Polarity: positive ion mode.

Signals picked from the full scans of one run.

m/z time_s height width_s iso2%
472.863 165 9.3e3 2 -
304.792 165 7.4e3 2 -
681.828 165 7.4e3 2 -
447.785 165 7.3e3 2 -
437.712 165 7.1e3 2 -
441.561 165 6.9e3 2 -
454.889 165 6.4e3 2 -
478.488 165 5.5e3 2 -
480.543 165 5.2e3 3 -
475.660 165 4.5e3 2 -
700.303 165 3.9e3 2 -
426.728 165 3.6e3 2 -
415.771 165 3.6e3 1 -
415.254 165 1.2e4 2 -
548.290 165 1.0e4 3 -
538.784 165 8.7e3 2 -
672.845 165 6.8e3 2 -
448.698 165 6.1e3 2 -
400.585 165 5.9e3 3 -
547.286 165 4.7e3 2 -
405.161 165 4.3e3 3 -
478.239 165 4.0e3 3 -
300.198 166 9.8e3 2 -
539.029 166 5.1e3 2 -
465.251 166 3.9e3 3 -
405.167 166 3.6e3 2 -
524.200 166 3.4e3 2 -
627.326 166 1.7e4 2 -
343.539 166 1.6e4 2 -
365.867 166 9.0e3 2 -
431.205 166 8.3e3 2 -
596.649 166 6.6e3 3 -
514.805 166 6.4e3 2 -
525.866 166 2.0e4 2 -
526.065 166 1.6e4 2 -
525.665 166 1.6e4 2 -
657.078 166 1.3e4 3 -
526.269 166 1.0e4 2 -
656.830 166 9.7e3 2 -
343.129 166 8.7e3 2 -
